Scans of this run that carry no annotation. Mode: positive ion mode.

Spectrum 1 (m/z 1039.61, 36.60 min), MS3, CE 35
{"mzs": [537.4727, 624.4736, 752.5403, 827.4344, 839.5393, 843.6127, 926.6423, 1003.5825, 1011.6536, 1021.6084], "intensities": [34, 31, 18, 36, 56, 43, 13, 15, 24, 100]}

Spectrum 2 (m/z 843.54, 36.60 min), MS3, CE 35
{"mzs": [502.9692, 556.4814, 625.4269, 643.4940, 680.2778, 712.7404, 807.4182, 808.4434, 815.6745, 825.5203], "intensities": [7, 18, 11, 75, 12, 11, 8, 13, 7, 100]}

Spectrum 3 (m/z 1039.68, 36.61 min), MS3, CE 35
{"mzs": [537.4834, 624.3066, 730.6041, 752.6353, 827.5844, 839.5283, 843.4529, 1011.6809, 1021.6355, 1022.6826], "intensities": [24, 23, 14, 22, 28, 73, 34, 30, 100, 16]}

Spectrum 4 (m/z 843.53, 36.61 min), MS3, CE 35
{"mzs": [556.6149, 613.5368, 625.4982, 631.4501, 643.4847, 744.5741, 790.2433, 807.5233, 825.5458, 826.4897], "intensities": [6, 7, 7, 12, 86, 6, 9, 14, 100, 8]}

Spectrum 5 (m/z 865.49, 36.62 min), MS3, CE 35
{"mzs": [437.2247, 536.3409, 605.3568, 635.3025, 649.5357, 732.2762, 734.4687, 760.5029, 837.4678, 847.4854], "intensities": [10, 13, 9, 10, 13, 19, 13, 10, 11, 100]}

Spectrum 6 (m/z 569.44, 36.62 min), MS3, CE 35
{"mzs": [324.2745, 409.4009, 437.2547, 455.4041, 472.3120, 534.2053, 552.3516], "intensities": [6, 11, 22, 7, 6, 2, 100]}

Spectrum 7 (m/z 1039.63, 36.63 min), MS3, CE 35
{"mzs": [537.4720, 624.4329, 730.5426, 821.7731, 827.5343, 839.4941, 843.4941, 1004.6218, 1011.7061, 1021.6118], "intensities": [30, 31, 17, 17, 27, 94, 57, 19, 40, 100]}

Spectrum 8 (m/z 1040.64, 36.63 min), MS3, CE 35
{"mzs": [625.5219, 827.4308, 828.5580, 839.7075, 840.6183, 843.5623, 844.6047, 1012.6755, 1021.6613, 1022.5815], "intensities": [17, 25, 31, 36, 68, 25, 28, 35, 39, 100]}

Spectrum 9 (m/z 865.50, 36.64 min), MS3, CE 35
{"mzs": [437.1708, 623.3870, 649.4753, 732.4128, 734.2700, 752.3869, 760.4244, 829.4372, 837.4216, 847.5617], "intensities": [8, 9, 13, 20, 10, 11, 9, 8, 12, 100]}

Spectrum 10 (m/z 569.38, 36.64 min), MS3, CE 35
{"mzs": [324.3055, 340.2798, 409.3680, 437.3047, 455.3907, 472.2956, 552.3124, 553.3968], "intensities": [6, 3, 7, 22, 8, 9, 100, 6]}

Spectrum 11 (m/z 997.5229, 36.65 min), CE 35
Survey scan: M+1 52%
{"mzs": [524.3419, 552.3016, 569.4603, 656.3683, 752.4650, 785.4927, 847.4525, 865.5028, 979.4705, 980.4590], "intensities": [8, 8, 54, 46, 10, 8, 22, 100, 11, 9]}

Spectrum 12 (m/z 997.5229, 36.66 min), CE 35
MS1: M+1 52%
{"mzs": [569.3957, 570.3979, 656.3965, 657.4764, 785.3843, 847.5125, 865.4916, 866.4573, 979.5328, 980.4988], "intensities": [56, 11, 48, 8, 9, 21, 100, 32, 10, 13]}

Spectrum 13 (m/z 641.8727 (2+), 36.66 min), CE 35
{"mzs": [244.1355, 440.2749, 541.9403, 553.3828, 730.5509, 843.5189, 844.5809, 1021.7010, 1039.6320, 1040.7888], "intensities": [22, 21, 4, 5, 6, 57, 4, 4, 100, 6]}

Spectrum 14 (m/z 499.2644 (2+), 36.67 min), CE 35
{"mzs": [246.1669, 429.2944, 472.3284, 490.3109, 569.4540, 656.4000, 752.4461, 785.4066, 847.5421, 865.4502], "intensities": [7, 40, 7, 13, 69, 14, 32, 6, 6, 100]}

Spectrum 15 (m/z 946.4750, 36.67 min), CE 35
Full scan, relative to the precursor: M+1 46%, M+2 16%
{"mzs": [611.3061, 664.3976, 665.3775, 682.3707, 700.4720, 758.3951, 763.4132, 764.4190, 781.4234, 799.4039], "intensities": [17, 29, 15, 48, 13, 33, 89, 12, 100, 61]}

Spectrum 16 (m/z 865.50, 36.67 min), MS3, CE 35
{"mzs": [437.3766, 536.4073, 635.3375, 649.5064, 732.5121, 734.4854, 752.5491, 829.2822, 837.4518, 847.5610], "intensities": [12, 11, 8, 21, 13, 9, 7, 6, 13, 100]}

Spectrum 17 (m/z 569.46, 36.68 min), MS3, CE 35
{"mzs": [324.2968, 340.1760, 409.3798, 437.2637, 455.3879, 472.3214, 552.3365], "intensities": [4, 3, 13, 27, 10, 7, 100]}

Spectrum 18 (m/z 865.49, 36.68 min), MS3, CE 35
{"mzs": [437.1669, 536.3289, 623.4865, 649.5106, 732.4221, 734.4510, 752.5370, 760.4785, 837.4433, 847.4888], "intensities": [8, 10, 7, 16, 15, 12, 11, 6, 9, 100]}

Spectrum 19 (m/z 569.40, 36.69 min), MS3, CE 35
{"mzs": [324.2886, 340.0528, 409.4542, 437.3243, 455.2617, 472.4004, 552.3448, 553.3423], "intensities": [6, 2, 7, 26, 9, 10, 100, 4]}

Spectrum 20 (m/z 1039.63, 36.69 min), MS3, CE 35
{"mzs": [537.4036, 624.5099, 730.5254, 827.5476, 839.5256, 843.5701, 926.6178, 1011.7670, 1021.6383, 1022.5500], "intensities": [22, 37, 20, 84, 88, 57, 34, 17, 100, 25]}

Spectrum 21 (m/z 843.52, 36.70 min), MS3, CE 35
{"mzs": [428.4172, 625.4960, 628.4472, 631.2316, 643.5457, 730.3246, 790.3372, 808.5101, 815.4536, 825.5668], "intensities": [8, 11, 19, 12, 99, 9, 16, 14, 19, 100]}

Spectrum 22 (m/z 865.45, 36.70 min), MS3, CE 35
{"mzs": [437.3339, 605.3062, 635.4449, 649.4005, 732.4451, 734.4318, 752.3473, 760.4296, 820.4358, 847.5685], "intensities": [14, 9, 11, 17, 20, 14, 11, 12, 9, 100]}

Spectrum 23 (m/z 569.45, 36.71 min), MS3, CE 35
{"mzs": [340.3408, 409.4677, 437.3480, 455.3320, 472.3065, 552.3006], "intensities": [3, 8, 25, 10, 7, 100]}

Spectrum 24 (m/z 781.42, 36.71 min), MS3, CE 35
{"mzs": [594.2960, 629.4295, 664.1890, 665.2642, 682.2838, 736.0840, 745.3238, 746.3635, 763.3221, 764.2164], "intensities": [11, 9, 13, 53, 100, 9, 13, 11, 99, 60]}

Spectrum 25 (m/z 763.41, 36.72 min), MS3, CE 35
{"mzs": [446.2522, 464.3282, 552.4208, 593.3344, 636.4479, 664.3574, 719.5319, 735.3979, 745.5001, 746.4667], "intensities": [3, 4, 2, 9, 2, 100, 5, 19, 13, 3]}

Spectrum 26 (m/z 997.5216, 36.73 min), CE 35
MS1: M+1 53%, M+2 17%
{"mzs": [524.4681, 552.2446, 569.3893, 656.4802, 752.4733, 785.3717, 847.5044, 865.4613, 979.5615, 980.5894], "intensities": [9, 8, 57, 40, 9, 8, 23, 100, 10, 9]}

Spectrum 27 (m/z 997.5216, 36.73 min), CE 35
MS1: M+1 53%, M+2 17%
{"mzs": [569.3571, 570.4695, 656.3945, 657.4450, 752.4243, 847.4896, 865.4982, 866.5612, 979.4856, 980.4929], "intensities": [56, 13, 47, 10, 9, 17, 100, 36, 11, 14]}

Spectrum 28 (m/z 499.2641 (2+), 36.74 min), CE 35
{"mzs": [246.1098, 429.2191, 472.3023, 490.3162, 526.3220, 569.4053, 656.4367, 752.4877, 847.5672, 865.4977], "intensities": [7, 45, 10, 10, 8, 82, 14, 39, 6, 100]}

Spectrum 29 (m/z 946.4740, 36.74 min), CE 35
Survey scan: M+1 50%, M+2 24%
{"mzs": [611.2917, 664.3814, 665.3099, 682.2847, 758.4234, 763.3698, 764.2630, 781.3315, 799.3824, 928.4749], "intensities": [18, 25, 20, 54, 34, 89, 15, 100, 62, 13]}

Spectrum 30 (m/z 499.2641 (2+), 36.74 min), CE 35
{"mzs": [246.1992, 429.2315, 490.3016, 569.4197, 570.3485, 656.3579, 752.4151, 753.3956, 865.5030, 866.5270], "intensities": [8, 45, 14, 71, 14, 12, 36, 11, 100, 35]}

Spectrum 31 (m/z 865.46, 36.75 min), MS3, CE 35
{"mzs": [437.3911, 536.4297, 605.3076, 649.5187, 732.5408, 734.3967, 752.5091, 778.5486, 837.4846, 847.5529], "intensities": [8, 8, 6, 20, 14, 9, 12, 6, 8, 100]}

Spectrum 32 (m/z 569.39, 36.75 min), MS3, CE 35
{"mzs": [324.2462, 409.3794, 437.3183, 455.3178, 472.3338, 552.4080], "intensities": [6, 6, 25, 7, 6, 100]}

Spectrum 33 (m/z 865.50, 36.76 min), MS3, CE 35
{"mzs": [437.1714, 536.5197, 623.5923, 635.4001, 649.4374, 732.4822, 734.5248, 752.4362, 837.5375, 847.5543], "intensities": [11, 9, 5, 6, 18, 18, 11, 8, 12, 100]}

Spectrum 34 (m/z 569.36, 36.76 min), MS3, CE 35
{"mzs": [324.2903, 409.3307, 437.2412, 455.2567, 472.4285, 534.3921, 552.3240], "intensities": [8, 10, 20, 6, 8, 2, 100]}

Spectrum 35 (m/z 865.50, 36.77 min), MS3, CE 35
{"mzs": [437.4263, 536.3698, 649.5260, 732.3870, 734.4079, 736.4730, 752.5099, 760.3246, 837.6264, 847.5378], "intensities": [6, 5, 15, 19, 13, 6, 7, 6, 7, 100]}

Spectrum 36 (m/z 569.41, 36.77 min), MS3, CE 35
{"mzs": [324.3113, 409.2964, 437.3037, 455.3648, 472.3229, 552.3469], "intensities": [5, 9, 21, 10, 8, 100]}

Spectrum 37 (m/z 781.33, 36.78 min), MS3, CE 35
{"mzs": [465.3216, 611.2781, 665.1993, 682.3157, 736.2086, 745.5175, 746.3234, 753.3768, 763.3732, 764.3452], "intensities": [6, 12, 45, 63, 10, 23, 6, 7, 100, 67]}

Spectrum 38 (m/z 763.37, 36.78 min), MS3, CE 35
{"mzs": [464.0684, 593.3909, 611.4356, 646.5468, 647.2900, 664.3251, 719.5202, 735.4747, 745.5083, 746.4638], "intensities": [4, 7, 3, 3, 3, 100, 6, 16, 15, 5]}

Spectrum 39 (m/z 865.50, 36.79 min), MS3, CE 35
{"mzs": [437.3655, 536.3854, 605.4461, 623.3441, 649.5309, 732.3386, 734.4435, 752.4777, 760.4557, 847.4850], "intensities": [12, 10, 8, 9, 16, 15, 9, 14, 8, 100]}

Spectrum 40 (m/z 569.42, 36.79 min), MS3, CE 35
{"mzs": [324.2705, 409.2704, 437.3376, 455.3953, 472.3327, 534.3698, 552.3159, 553.4103], "intensities": [5, 9, 32, 11, 9, 4, 100, 7]}

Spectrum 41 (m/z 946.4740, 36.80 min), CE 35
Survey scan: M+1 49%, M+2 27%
{"mzs": [611.4221, 664.3480, 665.2911, 682.3884, 758.4891, 763.4060, 764.3761, 781.4045, 799.4831, 928.5016], "intensities": [16, 26, 21, 56, 33, 92, 16, 100, 61, 14]}

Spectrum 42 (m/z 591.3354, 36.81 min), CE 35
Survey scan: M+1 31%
{"mzs": [288.1479, 359.1809, 385.3511, 403.2329, 424.1788, 442.2435, 460.2246, 537.2129, 555.2930, 573.3486], "intensities": [5, 24, 4, 6, 22, 46, 64, 7, 16, 100]}

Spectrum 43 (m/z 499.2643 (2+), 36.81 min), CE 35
{"mzs": [246.1191, 429.2883, 472.3523, 490.3329, 569.4235, 656.4724, 752.4122, 785.4553, 847.5399, 865.4988], "intensities": [6, 34, 7, 14, 62, 11, 34, 5, 6, 100]}

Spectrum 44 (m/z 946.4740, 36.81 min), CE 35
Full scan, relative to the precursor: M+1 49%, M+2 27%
{"mzs": [611.3534, 664.3876, 665.3556, 682.3189, 758.4562, 763.4137, 764.3802, 781.3239, 782.3680, 799.3995], "intensities": [17, 25, 22, 60, 36, 83, 34, 100, 23, 70]}

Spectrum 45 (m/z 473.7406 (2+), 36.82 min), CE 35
{"mzs": [318.0932, 447.2461, 464.5405, 482.3023, 500.1891, 611.4327, 629.4099, 763.4966, 781.3085, 799.3945], "intensities": [29, 72, 8, 21, 64, 12, 100, 11, 23, 44]}

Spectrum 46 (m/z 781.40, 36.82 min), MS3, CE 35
{"mzs": [593.3428, 611.5120, 665.3475, 682.3126, 736.4379, 745.3466, 746.5204, 753.2910, 763.4012, 764.3245], "intensities": [10, 12, 44, 86, 14, 22, 14, 10, 100, 77]}

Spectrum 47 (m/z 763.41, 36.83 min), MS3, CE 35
{"mzs": [464.3093, 593.3361, 595.5338, 647.4232, 664.4172, 717.5192, 719.5740, 735.4927, 745.3618, 746.3531], "intensities": [3, 8, 3, 3, 100, 3, 5, 18, 12, 5]}

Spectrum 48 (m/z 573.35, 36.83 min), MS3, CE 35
{"mzs": [215.1614, 243.1017, 269.8596, 286.2041, 385.3303, 424.2338, 460.2898, 511.4073, 537.2525, 555.4234], "intensities": [13, 18, 7, 94, 69, 8, 13, 6, 30, 100]}

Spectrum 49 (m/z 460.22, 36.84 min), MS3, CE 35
{"mzs": [424.3029, 432.4081, 442.2526], "intensities": [26, 4, 100]}

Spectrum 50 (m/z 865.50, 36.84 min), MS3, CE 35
{"mzs": [437.3789, 536.2756, 623.2887, 635.3589, 649.4308, 732.5336, 734.4318, 760.4644, 837.4870, 847.5338], "intensities": [9, 8, 6, 6, 10, 18, 9, 8, 9, 100]}

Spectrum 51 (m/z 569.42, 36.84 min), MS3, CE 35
{"mzs": [324.2496, 409.3348, 437.4020, 455.2419, 472.4274, 534.3839, 552.3412], "intensities": [6, 5, 21, 6, 5, 2, 100]}

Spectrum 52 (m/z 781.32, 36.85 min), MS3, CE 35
{"mzs": [611.5433, 629.5538, 665.2748, 682.2398, 735.9830, 745.4915, 746.4064, 753.3433, 763.3995, 764.2898], "intensities": [19, 9, 46, 100, 12, 24, 13, 12, 97, 94]}

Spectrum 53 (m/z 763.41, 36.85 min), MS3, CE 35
{"mzs": [446.2277, 464.2492, 552.3154, 593.4348, 664.3889, 719.4918, 735.3848, 745.4041, 746.3557], "intensities": [4, 4, 4, 9, 100, 5, 18, 11, 6]}

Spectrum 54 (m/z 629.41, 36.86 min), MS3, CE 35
{"mzs": [441.4473, 593.3100, 594.3041, 611.3018], "intensities": [3, 46, 10, 100]}

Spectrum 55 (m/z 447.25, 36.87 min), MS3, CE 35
{"mzs": [148.1136, 200.4358, 201.0998, 246.9704, 247.6338, 254.1825, 282.0674, 300.1459, 411.1318, 429.2913], "intensities": [39, 8, 23, 100, 7, 34, 56, 85, 16, 56]}

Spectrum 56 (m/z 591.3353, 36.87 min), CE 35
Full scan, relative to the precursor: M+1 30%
{"mzs": [287.9603, 341.2466, 359.2113, 403.2251, 424.1842, 442.1656, 460.2059, 537.2572, 555.3360, 573.3705], "intensities": [4, 5, 24, 6, 20, 49, 66, 8, 17, 100]}

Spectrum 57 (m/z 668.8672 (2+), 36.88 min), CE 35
{"mzs": [505.8209, 546.4089, 588.9962, 594.2283, 602.9385, 626.3864, 711.3875, 907.4116, 978.5156, 1091.5667], "intensities": [14, 40, 23, 20, 100, 14, 18, 13, 18, 74]}

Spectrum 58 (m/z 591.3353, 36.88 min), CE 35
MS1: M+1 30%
{"mzs": [359.1312, 403.2328, 424.2038, 442.2072, 443.2264, 460.2089, 461.2881, 555.2961, 573.3662, 574.4061], "intensities": [31, 6, 18, 45, 8, 77, 12, 15, 100, 23]}

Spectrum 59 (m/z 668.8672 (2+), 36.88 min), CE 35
{"mzs": [546.6003, 583.2579, 589.1411, 594.2900, 603.0751, 626.3881, 711.3873, 978.5293, 1091.5885, 1092.6686], "intensities": [37, 13, 18, 9, 100, 13, 12, 16, 52, 19]}

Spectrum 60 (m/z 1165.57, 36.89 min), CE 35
{"mzs": [798.1681, 860.2562, 917.7792, 942.2909, 978.9828, 1015.3604, 1019.7761, 1092.5500, 1094.1757, 1119.0465], "intensities": [8, 9, 5, 4, 8, 4, 16, 100, 5, 5]}

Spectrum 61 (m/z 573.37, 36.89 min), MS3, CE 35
{"mzs": [243.1788, 286.1674, 385.3699, 424.1683, 442.3222, 460.4474, 511.3470, 527.3688, 537.4273, 555.4510], "intensities": [9, 86, 65, 8, 11, 15, 9, 9, 30, 100]}

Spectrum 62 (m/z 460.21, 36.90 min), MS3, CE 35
{"mzs": [272.2759, 398.4077, 406.2659, 407.1124, 416.4109, 424.2164, 432.3369, 442.2065], "intensities": [2, 2, 2, 2, 2, 33, 5, 100]}

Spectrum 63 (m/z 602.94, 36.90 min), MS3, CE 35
{"mzs": [509.4160, 537.8171, 544.6136, 546.3706, 548.2219, 580.3391, 585.7167, 589.0480, 593.9109, 594.5311], "intensities": [37, 30, 22, 29, 59, 30, 47, 100, 61, 20]}

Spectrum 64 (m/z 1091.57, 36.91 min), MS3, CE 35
{"mzs": [509.4269, 637.5667, 748.5035, 765.5975, 824.4340, 895.3580, 963.4867, 1063.2825, 1073.6879, 1074.6077], "intensities": [61, 33, 42, 39, 53, 71, 45, 27, 63, 100]}

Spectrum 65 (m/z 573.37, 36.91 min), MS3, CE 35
{"mzs": [215.2299, 243.1507, 286.2358, 385.3649, 424.2681, 442.2524, 460.3573, 527.4399, 537.2696, 555.3304], "intensities": [11, 13, 84, 64, 7, 8, 15, 7, 27, 100]}

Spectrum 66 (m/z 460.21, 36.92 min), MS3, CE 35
{"mzs": [397.0805, 416.3327, 424.2110, 432.3006, 442.1923], "intensities": [2, 2, 40, 5, 100]}

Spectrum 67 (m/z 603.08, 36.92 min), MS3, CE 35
{"mzs": [494.5987, 509.1988, 539.5983, 546.5249, 548.2707, 580.5523, 583.2249, 585.8234, 589.1779, 594.2598], "intensities": [24, 10, 7, 25, 15, 19, 12, 27, 100, 44]}

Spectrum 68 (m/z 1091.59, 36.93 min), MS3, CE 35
{"mzs": [509.3689, 619.6975, 637.4879, 747.7571, 748.4459, 765.5920, 895.1326, 907.6135, 1073.6440, 1074.6116], "intensities": [69, 41, 68, 48, 47, 64, 88, 40, 58, 100]}

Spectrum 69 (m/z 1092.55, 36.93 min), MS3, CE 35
{"mzs": [385.9316, 495.2137, 636.0447, 640.1257, 745.7883, 797.9175, 903.6206, 1019.6785, 1020.4882, 1049.6384], "intensities": [9, 7, 32, 8, 16, 19, 28, 100, 37, 9]}

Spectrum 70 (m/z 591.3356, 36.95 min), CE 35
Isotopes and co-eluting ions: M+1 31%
{"mzs": [288.1387, 341.2182, 359.0691, 403.2759, 424.1748, 442.1819, 460.2094, 537.3245, 555.3745, 573.3632], "intensities": [5, 5, 26, 5, 20, 50, 68, 7, 18, 100]}

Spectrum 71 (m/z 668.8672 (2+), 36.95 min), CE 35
{"mzs": [546.4527, 588.8867, 594.2837, 602.9333, 626.3786, 711.3338, 907.5634, 978.6384, 1091.6090, 1204.6299], "intensities": [41, 24, 18, 100, 13, 16, 12, 18, 64, 11]}

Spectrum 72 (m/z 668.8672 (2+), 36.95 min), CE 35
{"mzs": [546.5468, 583.2751, 589.0975, 594.3127, 603.0523, 626.4340, 711.2858, 978.5545, 1091.5984, 1092.6265], "intensities": [42, 11, 24, 14, 100, 14, 16, 13, 45, 22]}

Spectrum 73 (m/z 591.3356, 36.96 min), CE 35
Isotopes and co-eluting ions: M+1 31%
{"mzs": [359.1203, 403.2546, 424.2026, 442.1778, 443.2996, 460.2156, 461.3123, 555.3154, 573.3375, 574.3500], "intensities": [31, 7, 19, 47, 9, 78, 13, 18, 100, 25]}

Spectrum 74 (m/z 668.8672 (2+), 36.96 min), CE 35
{"mzs": [546.3632, 547.0441, 589.2687, 594.4973, 603.1313, 603.9800, 711.3560, 978.5231, 1091.5958, 1092.5396], "intensities": [26, 19, 18, 16, 100, 13, 12, 12, 37, 26]}

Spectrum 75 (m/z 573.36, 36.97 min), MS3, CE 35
{"mzs": [197.1421, 215.1349, 243.1452, 286.2321, 385.3418, 460.2905, 519.3958, 527.3224, 537.2944, 555.4462], "intensities": [7, 7, 15, 93, 68, 12, 6, 9, 25, 100]}

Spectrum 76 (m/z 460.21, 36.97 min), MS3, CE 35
{"mzs": [398.3980, 406.0770, 416.2987, 424.1926, 432.3124, 442.1834], "intensities": [2, 2, 4, 36, 3, 100]}

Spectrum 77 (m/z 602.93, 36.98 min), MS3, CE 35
{"mzs": [494.3602, 509.4614, 521.2463, 546.5510, 580.6696, 583.3958, 585.2917, 588.9212, 593.9202, 594.5558], "intensities": [45, 24, 28, 24, 26, 15, 27, 100, 33, 24]}

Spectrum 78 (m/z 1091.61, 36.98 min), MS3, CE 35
{"mzs": [509.4339, 747.7729, 748.6682, 765.6104, 782.6682, 895.5831, 1056.5577, 1063.5427, 1073.6635, 1074.5796], "intensities": [38, 36, 31, 52, 28, 38, 22, 42, 65, 100]}

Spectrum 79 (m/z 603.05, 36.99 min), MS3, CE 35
{"mzs": [494.5046, 509.7364, 537.8845, 546.3211, 547.0877, 580.5812, 583.3375, 585.9189, 589.2485, 594.0616], "intensities": [64, 17, 26, 37, 26, 24, 25, 17, 100, 45]}

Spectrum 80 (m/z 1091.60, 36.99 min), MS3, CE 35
{"mzs": [509.6331, 620.4876, 637.5826, 747.4421, 765.5626, 824.5516, 895.6428, 978.4260, 1073.7347, 1074.6298], "intensities": [59, 45, 26, 25, 40, 26, 36, 28, 60, 100]}

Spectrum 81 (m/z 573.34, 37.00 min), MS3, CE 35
{"mzs": [197.1045, 215.0622, 286.1684, 385.2679, 424.2723, 442.2766, 460.3370, 511.4201, 537.3192, 555.3618], "intensities": [6, 7, 96, 61, 8, 6, 14, 6, 41, 100]}

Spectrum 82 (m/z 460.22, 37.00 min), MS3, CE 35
{"mzs": [270.0279, 406.1140, 416.2260, 424.2129, 432.2549, 442.2374], "intensities": [2, 2, 5, 45, 3, 100]}

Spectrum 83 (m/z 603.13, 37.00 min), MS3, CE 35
{"mzs": [494.3836, 495.3005, 546.3065, 547.0981, 548.4388, 583.2625, 586.3044, 589.1511, 593.9442, 594.5883], "intensities": [44, 25, 24, 56, 59, 24, 23, 100, 62, 46]}

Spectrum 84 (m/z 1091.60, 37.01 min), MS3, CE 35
{"mzs": [509.5331, 619.7000, 637.4194, 711.4333, 747.7550, 765.4956, 878.6982, 895.5767, 1073.6753, 1074.5624], "intensities": [75, 31, 36, 38, 40, 31, 33, 100, 61, 86]}

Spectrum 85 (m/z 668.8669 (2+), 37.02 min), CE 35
{"mzs": [546.4057, 588.9435, 594.2393, 602.9285, 626.5148, 711.2958, 907.5835, 978.4938, 1091.5936, 1204.6791], "intensities": [43, 23, 17, 100, 16, 17, 12, 13, 65, 10]}

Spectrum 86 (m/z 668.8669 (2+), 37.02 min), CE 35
{"mzs": [546.3366, 547.0363, 589.2300, 594.4741, 603.0831, 626.3809, 711.3426, 978.5955, 1091.6173, 1092.5708], "intensities": [26, 17, 25, 19, 100, 11, 12, 15, 49, 24]}

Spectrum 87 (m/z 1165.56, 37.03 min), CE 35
{"mzs": [640.4391, 798.2701, 860.4791, 978.9302, 1019.4532, 1051.9871, 1092.3560, 1093.2319, 1124.8848, 1132.2667], "intensities": [4, 8, 9, 7, 10, 5, 100, 6, 4, 4]}

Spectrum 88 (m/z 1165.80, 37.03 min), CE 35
{"mzs": [860.4429, 979.2427, 1019.4702, 1052.0632, 1055.5010, 1088.0521, 1092.5068, 1093.3698, 1095.1688, 1132.3860], "intensities": [13, 22, 22, 7, 5, 5, 100, 9, 7, 5]}

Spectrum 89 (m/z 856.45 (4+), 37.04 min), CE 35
{"mzs": [496.2682, 610.3459, 643.4733, 692.2293, 709.4069, 988.9499, 1092.7428, 1942.2694, 1966.9001, 1981.0336], "intensities": [5, 12, 100, 7, 19, 7, 6, 5, 7, 15]}

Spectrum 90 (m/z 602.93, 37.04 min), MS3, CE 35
{"mzs": [385.3143, 426.3190, 494.4119, 521.3329, 538.0167, 546.3716, 547.8540, 585.4091, 589.0065, 594.0914], "intensities": [12, 12, 31, 24, 12, 48, 15, 29, 76, 100]}

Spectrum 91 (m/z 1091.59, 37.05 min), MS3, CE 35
{"mzs": [509.5730, 619.6399, 637.3802, 747.5498, 748.5656, 765.6002, 895.6189, 907.2682, 1073.7050, 1074.7079], "intensities": [36, 32, 62, 37, 47, 64, 48, 47, 100, 73]}

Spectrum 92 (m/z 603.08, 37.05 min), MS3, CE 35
{"mzs": [197.0872, 240.0617, 521.5093, 532.4207, 546.3743, 548.2980, 559.2298, 580.7963, 589.2394, 593.9865], "intensities": [13, 14, 21, 13, 27, 23, 24, 14, 100, 61]}

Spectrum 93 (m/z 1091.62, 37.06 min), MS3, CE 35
{"mzs": [509.4796, 619.6841, 748.5305, 765.5110, 824.6606, 895.6304, 1046.5579, 1063.6504, 1073.6575, 1074.5959], "intensities": [100, 20, 38, 32, 29, 17, 23, 21, 41, 91]}

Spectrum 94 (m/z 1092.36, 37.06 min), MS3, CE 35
{"mzs": [399.8938, 707.7650, 929.1698, 990.4370, 1051.6967, 1052.3733], "intensities": [14, 100, 16, 15, 33, 98]}

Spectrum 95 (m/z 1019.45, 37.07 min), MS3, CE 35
{"mzs": [895.9219], "intensities": [100]}

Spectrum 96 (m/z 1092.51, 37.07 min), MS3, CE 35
{"mzs": [936.3394, 1000.5515, 1008.5452], "intensities": [78, 100, 100]}

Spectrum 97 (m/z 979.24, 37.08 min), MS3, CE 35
{"mzs": [711.1888, 745.6475], "intensities": [46, 100]}

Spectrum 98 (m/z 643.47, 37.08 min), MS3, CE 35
{"mzs": [284.1203, 337.2087, 365.2104, 369.1712, 397.3000, 450.3674, 468.4064, 478.4014, 496.3228, 625.4202], "intensities": [22, 4, 10, 20, 51, 3, 19, 26, 100, 10]}

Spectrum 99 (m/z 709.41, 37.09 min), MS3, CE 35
{"mzs": [284.1710, 478.3217, 496.2572, 575.4860, 593.3870, 610.4864, 674.2757, 681.3091, 691.8174, 692.4963], "intensities": [13, 13, 16, 15, 27, 18, 18, 30, 53, 100]}

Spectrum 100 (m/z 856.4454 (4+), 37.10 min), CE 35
{"mzs": [496.3300, 610.4271, 643.3962, 692.4387, 709.3988, 988.9407, 1092.6411, 1944.8885, 1948.6200, 1993.3973], "intensities": [5, 11, 100, 5, 19, 5, 3, 4, 6, 7]}

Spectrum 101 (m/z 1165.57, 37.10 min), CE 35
{"mzs": [798.1885, 860.2806, 979.0066, 1019.6940, 1051.9949, 1092.4341, 1093.7338, 1095.7542, 1097.3705, 1132.5137], "intensities": [7, 6, 14, 5, 6, 100, 8, 5, 5, 12]}

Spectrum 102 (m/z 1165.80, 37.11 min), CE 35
{"mzs": [745.5189, 798.2582, 860.4124, 917.4664, 942.3524, 979.2413, 1019.6572, 1052.0273, 1092.4948, 1093.3287], "intensities": [4, 10, 14, 4, 5, 20, 12, 6, 100, 6]}

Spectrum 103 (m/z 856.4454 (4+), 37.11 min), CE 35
{"mzs": [610.3511, 643.4578, 709.3947, 745.6000, 815.4130, 989.0020, 1092.7854, 1927.5240, 1965.6351, 1970.0118], "intensities": [11, 100, 17, 6, 9, 12, 10, 15, 7, 8]}

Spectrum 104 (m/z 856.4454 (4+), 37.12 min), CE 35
{"mzs": [610.3704, 643.3774, 692.3665, 709.4047, 745.6765, 798.4012, 815.4311, 989.1748, 1092.8378, 1943.5502], "intensities": [12, 100, 6, 21, 9, 9, 12, 16, 14, 7]}

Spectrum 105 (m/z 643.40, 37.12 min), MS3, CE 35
{"mzs": [284.1432, 337.0772, 365.1927, 369.2094, 397.2394, 450.3606, 468.3922, 478.3475, 496.3043, 625.4231], "intensities": [26, 2, 8, 12, 62, 4, 18, 26, 100, 9]}

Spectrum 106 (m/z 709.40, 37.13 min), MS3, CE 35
{"mzs": [397.2712, 565.4354, 593.4185, 610.3345, 646.4726, 674.4760, 681.1668, 681.7935, 691.6135, 692.5150], "intensities": [25, 14, 11, 15, 12, 19, 15, 11, 24, 100]}

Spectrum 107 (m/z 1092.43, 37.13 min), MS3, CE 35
{"mzs": [453.9626, 591.9802, 990.3213], "intensities": [6, 26, 100]}

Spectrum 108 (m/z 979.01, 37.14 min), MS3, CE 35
{"mzs": [431.3968, 584.5752, 709.1082], "intensities": [100, 92, 71]}

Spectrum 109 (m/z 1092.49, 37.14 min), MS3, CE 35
{"mzs": [763.2563, 798.1558, 917.5034, 1021.2170], "intensities": [100, 98, 50, 28]}

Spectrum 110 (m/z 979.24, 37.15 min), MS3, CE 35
{"mzs": [860.1890, 879.0814, 893.6370, 928.4274, 942.8528], "intensities": [80, 28, 13, 100, 89]}

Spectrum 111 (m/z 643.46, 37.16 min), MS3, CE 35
{"mzs": [284.1718, 300.1350, 365.2198, 369.2806, 397.2787, 450.2646, 468.3463, 478.3903, 496.3881, 625.4290], "intensities": [20, 3, 10, 12, 62, 3, 23, 24, 100, 11]}

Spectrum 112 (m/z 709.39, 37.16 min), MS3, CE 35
{"mzs": [397.1744, 496.2001, 575.2265, 593.2830, 610.4102, 664.4318, 674.3716, 681.2665, 691.8554, 692.5447], "intensities": [12, 20, 13, 23, 26, 17, 25, 16, 65, 100]}

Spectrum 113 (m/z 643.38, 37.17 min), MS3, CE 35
{"mzs": [284.1798, 320.1880, 365.1734, 369.2807, 379.1826, 397.3104, 468.3044, 478.3933, 496.2798, 625.3184], "intensities": [35, 3, 7, 19, 5, 59, 19, 24, 100, 13]}

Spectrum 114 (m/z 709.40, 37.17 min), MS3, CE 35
{"mzs": [397.1360, 496.3050, 537.8932, 565.2828, 579.4128, 610.4556, 674.4523, 681.5648, 691.7493, 692.5068], "intensities": [15, 14, 16, 8, 8, 15, 28, 13, 47, 100]}

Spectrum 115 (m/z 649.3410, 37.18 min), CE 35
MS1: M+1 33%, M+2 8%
{"mzs": [284.2233, 348.2245, 397.1647, 415.1449, 431.3147, 449.2388, 480.3185, 498.2683, 516.2535, 631.4322], "intensities": [15, 8, 57, 35, 7, 16, 35, 74, 98, 100]}

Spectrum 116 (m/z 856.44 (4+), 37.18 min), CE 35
{"mzs": [496.2921, 593.3649, 610.4675, 643.3995, 692.3519, 709.4180, 838.3858, 1983.5768, 1993.8103, 1997.4983], "intensities": [6, 3, 10, 100, 6, 20, 2, 7, 3, 3]}

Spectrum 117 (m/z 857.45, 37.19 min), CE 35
{"mzs": [496.2965, 610.4011, 643.3890, 644.4009, 692.3708, 709.4493, 710.4639, 745.7503, 798.5312, 815.5606], "intensities": [4, 11, 100, 23, 5, 19, 5, 5, 5, 10]}

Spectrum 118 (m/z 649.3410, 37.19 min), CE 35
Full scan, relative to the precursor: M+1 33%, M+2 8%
{"mzs": [397.1566, 398.1714, 415.1730, 480.2607, 498.2932, 499.2741, 516.2186, 517.3387, 631.3653, 632.4601], "intensities": [57, 22, 43, 35, 79, 34, 100, 39, 92, 51]}

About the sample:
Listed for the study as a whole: food metagenome, blank sample
MS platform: LTQ-FT (Thermo Fisher Scientific)
Run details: organism: food metagenome; food: Yogurt
Data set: Untargeted metabolome analysis of foods using LC-MS (1)
